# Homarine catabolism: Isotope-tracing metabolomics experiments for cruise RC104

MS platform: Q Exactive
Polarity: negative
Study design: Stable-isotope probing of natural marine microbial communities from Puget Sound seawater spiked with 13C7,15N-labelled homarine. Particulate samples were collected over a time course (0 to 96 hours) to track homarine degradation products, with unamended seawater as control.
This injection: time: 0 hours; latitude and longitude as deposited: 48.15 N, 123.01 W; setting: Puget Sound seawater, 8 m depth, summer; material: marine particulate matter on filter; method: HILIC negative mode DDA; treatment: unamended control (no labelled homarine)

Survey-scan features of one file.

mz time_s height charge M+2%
211.9122 330 3.5e4 - -
212.2384 330 1.5e4 - -
355.1871 331 1.7e4 - -
118.9407 332 1.6e4 - -
109.0758 332 1.2e4 - -
211.8819 334 1.6e4 - -
313.9092 334 1.3e4 - -
76.9867 335 2.9e4 - -
91.0207 336 4.3e4 - -
211.9114 336 3.5e4 - -
212.8763 336 1.7e4 - -
120.0555 338 5.9e4 - -
136.0504 338 4.6e4 - -
130.0398 338 4.5e4 - -
133.0508 338 3.9e4 - -
171.0664 338 3.8e4 - -
131.0349 338 3.5e4 - -
110.0347 338 3.1e4 - -
147.0665 338 2.9e4 - -
96.0553 338 2.8e4 - -
163.0614 338 2.7e4 - -
186.0777 338 2.6e4 - -
159.0665 338 2.6e4 - -
93.0081 338 2.2e4 - -
146.0712 338 1.9e4 - -
175.0616 338 1.5e4 - -
123.0187 338 1.1e4 - -
95.9842 338 1.1e4 - -
92.0240 339 5.8e4 - -
162.0662 339 1.8e4 - -
121.0395 339 1.4e4 - -
211.0664 339 1.2e4 - -
146.0349 339 1.1e4 - -
101.9795 340 3.7e4 - -
61.0362 342 3.5e4 - -
167.9516 342 2.1e4 - -
138.0661 343 1.7e4 - -
94.9733 344 1.3e4 - -
61.0039 346 1.5e4 - -
74.0234 346 1.2e4 - -
103.9976 346 1.2e4 - -
171.1017 347 1.2e4 - -
90.9699 350 4.5e4 - -
61.0016 351 2.0e4 - -
87.0074 351 1.5e4 - -
297.1526 351 1.1e4 - -
212.8742 352 5.3e4 - -
211.2787 352 5.1e4 - -
227.2009 352 3.4e4 - -
160.0141 352 1.2e4 - -
61.9909 352 1.1e4 - -
152.0376 354 3.1e4 - -
93.9716 354 1.3e4 - -
154.9463 354 1.1e4 - -
92.0241 355 7.2e4 - -
111.0550 355 4.9e4 - -
113.0343 355 1.5e4 - -
212.0153 356 2.0e4 - -
272.0183 356 1.5e4 - -
143.0701 356 1.1e4 - -
182.9303 356 1.1e4 - -
61.0254 358 1.7e4 - -
265.1571 358 1.3e4 - -
212.0254 359 2.1e4 - -
61.0024 359 1.7e4 - -
61.0269 359 1.1e4 - -
129.0909 360 2.9e4 - -
133.9435 360 1.1e4 - -
91.0387 361 3.3e4 - -
294.1790 361 1.3e4 - -
92.0492 363 3.1e4 - -
150.0662 363 2.5e4 - -
172.0063 364 4.0e4 - -
212.1311 364 3.3e4 - -
149.0597 364 1.6e4 - -
158.9553 366 1.6e4 - -
211.2790 367 4.8e4 - -
116.9582 367 2.2e4 - -
157.0107 367 1.1e4 - -
134.9720 368 1.5e4 - -
265.1571 368 1.1e4 - -
92.0492 369 3.9e4 - -
216.0248 369 2.5e4 - -
281.9968 369 2.2e4 - -
215.9929 369 1.8e4 - -
337.3303 369 1.1e4 - -
212.0157 371 2.8e4 - -
297.1526 371 1.1e4 - -
115.0053 372 1.3e4 - -
95.9842 372 1.1e4 - -
92.0240 373 7.1e4 - -
105.0445 373 7.0e4 - -
82.0285 373 5.8e4 - -
134.0348 373 5.3e4 - -
136.0504 373 5.1e4 - -
121.0507 373 4.7e4 - -
133.0507 373 4.1e4 - -
118.0397 373 3.7e4 - -
122.0347 373 3.5e4 - -
159.0662 373 3.3e4 - -
131.0351 373 3.1e4 - -
130.0398 373 3.1e4 - -
157.0509 373 3.1e4 - -
171.0665 373 3.0e4 - -
134.0711 373 2.9e4 - -
163.0615 373 2.4e4 - -
147.0664 373 2.3e4 - -
162.0662 373 2.0e4 - -
79.9560 373 1.6e4 - -
179.9574 373 1.5e4 - -
125.0344 373 1.4e4 - -
128.0340 374 1.4e4 - -
200.9441 374 1.1e4 - -
157.1223 376 5.0e4 - -
93.0081 376 2.1e4 - -
160.0141 377 1.4e4 - -
171.1017 377 1.1e4 - -
61.0364 379 2.0e4 - -
135.0346 379 1.4e4 - -
164.0706 380 6.2e4 1 -
243.0617 380 3.9e4 - -
61.0039 380 1.1e4 - -
306.0575 381 2.6e4 - -
154.0862 382 6.0e4 - -
96.9761 384 8.2e4 - -
95.9842 384 1.2e4 - -
61.0166 385 8.2e4 - -
212.0178 385 3.4e4 - -
121.0282 385 2.4e4 - -
272.0183 385 1.7e4 - -
157.0859 385 1.4e4 - -
61.0028 386 1.4e4 - -
110.0234 386 1.1e4 - -
92.0240 388 5.9e4 - -
121.0506 388 3.3e4 - -
172.1209 388 2.5e4 - -
145.0508 389 7.1e4 - -
120.0554 389 6.2e4 - -
133.0508 389 3.4e4 - -
61.0361 389 3.3e4 - -
61.9863 389 3.1e4 - -
156.0557 389 1.2e4 - -
211.9115 391 3.1e4 - -
212.3615 391 1.1e4 - -
211.2782 392 4.1e4 - -
211.7863 392 1.3e4 - -
138.9403 393 1.7e4 - -
90.0264 393 1.7e4 - -
228.9313 394 6.0e4 - -
134.0460 394 1.1e4 - -
61.0169 396 8.5e4 - -
101.0343 396 1.5e4 - -
211.0663 396 1.4e4 - -
212.0252 397 1.7e4 - -
140.9852 397 1.6e4 - -
194.9050 397 1.5e4 - -
166.9564 398 4.9e4 - -
138.0185 398 1.9e4 - -
177.0772 398 1.1e4 - -
131.0701 400 1.1e4 - -
77.9683 400 1.1e4 - -
82.0285 401 6.3e4 - -
107.0431 401 4.4e4 - -
133.0506 401 2.6e4 - -
182.9303 401 1.3e4 - -
131.0351 402 2.7e4 - -
334.8957 402 1.5e4 - -
132.0191 402 1.2e4 - -
105.9346 404 4.1e4 - -
244.9052 404 1.8e4 - -
61.0045 405 1.4e4 - -
134.0711 405 1.3e4 - -
170.9958 405 1.3e4 - -
61.0164 406 6.9e4 - -
117.0544 406 2.1e4 - -
212.1237 406 1.5e4 - -
82.9528 408 7.3e4 - -
61.9980 408 2.4e4 - -
104.9267 408 1.8e4 - -
61.0255 408 1.6e4 - -
312.0108 408 1.3e4 - -
265.1570 409 1.3e4 - -
178.8144 409 1.1e4 - -
61.0169 410 6.4e4 - -
91.0207 410 4.9e4 - -
294.9031 410 2.9e4 - -
125.0344 410 1.7e4 - -
152.0012 411 1.8e4 - -
250.0362 411 1.5e4 - -
184.0065 411 1.2e4 - -
169.0972 413 3.6e4 - -
162.0662 413 1.5e4 - -
107.9328 414 1.9e4 - -
61.0089 414 1.3e4 - -
157.0860 414 1.3e4 - -
61.0029 415 1.3e4 - -
199.0368 417 5.3e4 - -
212.1224 417 1.9e4 - -
157.0101 417 1.2e4 - -
139.9164 418 1.2e4 - -
115.0055 421 1.7e4 - -
170.0812 421 1.5e4 - -
145.0507 422 4.8e4 - -
111.0551 422 4.7e4 - -
211.2776 422 3.5e4 - -
74.0234 422 1.4e4 - -
92.0240 423 7.9e4 - -
82.0284 423 7.6e4 - -
65.0132 423 4.6e4 - -
130.0398 423 3.7e4 - -
68.0129 423 3.7e4 - -
135.0300 423 3.3e4 - -
107.0237 423 3.2e4 - -
65.9972 423 2.3e4 - -
157.0508 423 2.1e4 - -
149.0457 423 1.8e4 - -
135.0664 423 1.2e4 - -
99.9244 425 1.4e4 - -
82.0478 426 1.4e4 - -
141.0002 428 7.6e4 - -
103.9189 428 3.8e4 - -
212.2382 428 2.0e4 - -
121.0507 429 4.0e4 - -
148.0505 429 3.5e4 - -
171.1017 429 1.1e4 - -
88.0390 430 5.1e4 - -
212.1312 430 3.7e4 - -
94.9916 430 1.5e4 - -
145.0508 431 7.2e4 - -
118.0397 431 5.2e4 - -
147.0664 431 4.2e4 - -
133.0507 431 4.1e4 - -
150.0662 431 3.9e4 - -
211.2786 433 4.3e4 - -
109.0758 433 1.3e4 - -
61.0169 434 5.7e4 - -
132.8666 434 3.6e4 - -
105.9881 434 2.8e4 - -
118.9407 437 2.1e4 - -
95.9509 437 1.4e4 - -
127.8961 437 1.1e4 - -
61.0360 438 3.9e4 - -
182.0483 438 2.2e4 - -
123.9008 439 6.5e4 - -
312.9013 441 1.9e4 - -
143.9145 441 1.4e4 - -
212.2358 442 3.8e4 - -
61.0136 442 1.6e4 - -
61.1150 443 8.3e4 - -
159.0661 443 2.5e4 - -
122.9744 443 1.9e4 - -
212.0169 444 4.2e4 - -
211.0663 444 1.4e4 - -
182.9304 444 1.3e4 - -
212.0379 444 1.2e4 - -
189.0772 446 2.7e4 - -
119.0602 446 1.6e4 - -
212.1237 447 2.0e4 - -
212.0269 447 1.7e4 - -
148.0505 449 8.4e4 - -
134.0347 449 8.3e4 - -
136.0504 449 7.8e4 - -
123.0551 449 7.6e4 - -
122.0347 449 7.4e4 - -
111.0550 449 7.1e4 - -
68.0128 449 7.1e4 - -
65.0132 449 6.5e4 - -
133.0507 449 6.5e4 - -
121.0507 449 6.3e4 - -
86.0234 449 6.2e4 - -
107.0238 449 6.1e4 - -
171.0666 449 6.1e4 - -
110.0346 449 5.8e4 - -
124.0504 449 5.6e4 - -
95.0237 449 5.5e4 - -
159.0665 449 5.4e4 - -
138.0661 449 4.9e4 - -
76.9867 449 4.7e4 - -
99.0186 449 4.4e4 - -
155.0814 449 4.1e4 - -
147.0664 449 4.0e4 - -
93.0081 449 3.7e4 - -
65.9972 449 3.6e4 - -
146.0712 449 3.4e4 - -
173.0823 449 3.3e4 - -
97.0394 449 3.1e4 - -
162.0662 449 3.1e4 - -
108.0553 449 3.1e4 - -
108.0190 449 2.9e4 - -
177.0772 449 2.9e4 - -
121.0394 449 2.8e4 - -
121.0282 449 2.8e4 - -
175.0615 449 2.8e4 - -
149.0458 449 2.5e4 - -
66.0084 449 2.4e4 - -
172.0617 449 2.3e4 - -
138.0297 449 2.1e4 - -
133.0395 449 1.9e4 - -
160.0506 449 1.9e4 - -
84.0190 449 1.7e4 - -
135.0665 449 1.6e4 - -
103.9189 449 1.6e4 - -
94.0285 449 1.5e4 - -
165.0771 449 1.5e4 - -
96.9104 449 1.5e4 - -
146.0349 449 1.5e4 - -
98.0346 449 1.5e4 - -
190.0725 449 1.3e4 - -
127.0501 449 1.2e4 - -
135.0552 449 1.2e4 - -
140.0454 449 1.2e4 - -
202.0726 449 1.1e4 - -
105.0444 450 8.3e4 - -
130.0398 450 6.9e4 - -
131.0350 450 5.9e4 - -
118.0398 450 5.2e4 - -
157.0509 450 4.4e4 - -
163.0615 450 4.2e4 - -
186.0775 450 3.8e4 - -
96.0553 450 3.8e4 - -
134.0711 450 2.8e4 - -
116.0241 450 1.5e4 - -
139.0500 450 1.2e4 - -
156.0556 452 1.6e4 - -
61.0034 452 1.5e4 - -
101.0343 452 1.4e4 - -
181.9579 452 1.3e4 - -
119.0337 452 1.1e4 - -
150.0298 452 1.1e4 - -
164.0454 452 1.1e4 - -
134.8649 453 1.9e4 - -
85.9983 453 1.2e4 - -
139.9164 453 1.2e4 - -
161.0445 454 1.6e4 - -
136.8618 454 1.4e4 - -
100.0027 454 1.2e4 - -
143.9144 454 1.1e4 - -
211.9114 455 4.3e4 - -
125.8990 455 3.0e4 - -
133.0508 455 2.7e4 - -
113.0343 455 1.9e4 - -
131.0350 455 1.8e4 - -
355.1868 455 1.4e4 - -
71.0125 455 1.3e4 - -
212.2378 456 2.8e4 - -
121.0282 456 2.7e4 - -
104.9267 456 1.8e4 - -
117.0908 456 1.4e4 - -
159.0764 456 1.2e4 - -
160.0606 458 2.0e4 - -
102.9874 458 1.5e4 - -
61.0098 458 1.3e4 - -
106.9795 459 1.4e4 - -
116.8982 459 1.1e4 - -
61.0360 460 3.6e4 - -
115.0387 460 2.5e4 - -
159.0287 462 8.4e4 - -
82.9527 462 4.8e4 - -
160.9531 462 1.9e4 - -
140.9850 462 1.5e4 - -
157.0105 462 1.5e4 - -
211.7862 462 1.2e4 - -
61.0020 463 1.9e4 - -
141.0183 463 1.3e4 - -
101.0594 464 5.8e4 - -
131.0349 464 3.6e4 - -
159.0664 464 3.2e4 - -
121.0394 464 2.6e4 - -
209.9680 464 1.9e4 - -
84.9893 464 1.2e4 - -
164.9703 464 1.1e4 - -
150.0161 465 2.1e4 - -
146.9721 465 1.9e4 - -
129.0180 465 1.2e4 - -
170.9958 467 3.0e4 - -
65.9972 467 2.0e4 - -
198.0778 467 1.1e4 - -
96.9342 468 2.2e4 - -
61.0137 468 1.5e4 - -
281.2479 468 1.4e4 - -
212.1228 469 1.9e4 - -
95.9840 469 1.1e4 - -
61.0361 471 3.9e4 - -
139.0153 471 3.6e4 - -
115.0500 471 1.1e4 - -
148.0426 472 2.6e4 - -
117.0544 472 1.8e4 - -
131.0350 473 2.7e4 - -
63.9912 473 2.4e4 - -
258.0440 473 1.6e4 - -
79.9559 473 1.2e4 - -
164.0342 475 2.4e4 - -
250.0361 475 1.2e4 - -
194.9050 476 1.3e4 - -
61.1149 477 7.9e4 - -
211.2785 477 4.3e4 - -
212.8741 477 4.1e4 - -
130.0398 477 4.1e4 - -
71.0125 477 1.2e4 - -
139.0501 478 1.8e4 - -
